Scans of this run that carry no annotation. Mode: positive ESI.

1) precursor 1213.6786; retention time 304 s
mass/charge    Intensity
=============================
169.1340       9.7
381.2134       12.2
395.2301       9.4
563.3493       5.2
591.3480       6.6
623.3430       13.4
819.4667       5.8
1213.6814      100.0

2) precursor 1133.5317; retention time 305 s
mass/charge    Intensity
=============================
155.0827       25.8
221.1294       36.1
274.1540       24.3
302.1523       45.5
536.2473       37.5
708.3169       19.1
1008.9683      100.0
1009.4728      89.5
1009.9765      47.1
1133.5272      48.1

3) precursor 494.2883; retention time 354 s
mass/charge    Intensity
=============================
189.0444       3.3
458.2558       3.9
476.2767       15.7
491.2750       4.6
492.2691       5.0
494.2833       100.0

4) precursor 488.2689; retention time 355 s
mass/charge    Intensity
=============================
452.2531       11.7
460.2666       3.9
462.2943       3.9
470.2568       27.4
488.2685       100.0

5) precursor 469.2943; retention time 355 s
mass/charge    Intensity
=============================
229.1609       16.9
321.2599       28.7
339.2730       33.1
340.2713       19.1
397.2734       95.5
398.2749       19.0
414.3013       100.0
415.3087       30.8
454.2929       73.2
455.3005       23.9

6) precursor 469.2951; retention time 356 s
mass/charge    Intensity
=============================
149.1337       26.5
229.1603       19.8
397.2736       71.0
414.3014       100.0
415.3123       20.0
454.2926       85.3
455.3055       17.7

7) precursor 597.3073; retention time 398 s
mass/charge    Intensity
=============================
98.9847        9.0
109.0300       5.0
121.1015       3.8
135.1165       5.4
155.0110       17.3
173.0164       5.2
263.2384       10.1
335.0730       5.8
337.2740       100.0
338.2776       22.5

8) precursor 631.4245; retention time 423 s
mass/charge    Intensity
=============================
317.1798       30.8
318.1799       6.1
335.1906       100.0
336.1917       18.1
337.2299       2.5
353.2007       56.6
354.2054       21.4
371.2144       3.7
595.3945       3.3

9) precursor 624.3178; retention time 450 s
mass/charge    Intensity
=============================
393.9705       2.2
455.9875       2.2
475.9942       2.5
477.9891       4.1
540.0067       11.2
558.0170       3.4
622.0285       100.0

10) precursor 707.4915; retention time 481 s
mass/charge    Intensity
=============================
707.4909       100.0

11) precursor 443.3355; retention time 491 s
mass/charge    Intensity
=============================
134.9971       4.7
303.1847       7.1
389.3393       4.8
441.2351       17.8
443.3357       100.0

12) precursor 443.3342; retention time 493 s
mass/charge    Intensity
=============================
139.1107       5.5
389.3421       8.5
441.2364       26.4
443.3359       100.0

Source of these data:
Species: Homo sapiens
Instrument: maXis
Run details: material: blood plasma; clinical group: HIV-, Never MDD
Title: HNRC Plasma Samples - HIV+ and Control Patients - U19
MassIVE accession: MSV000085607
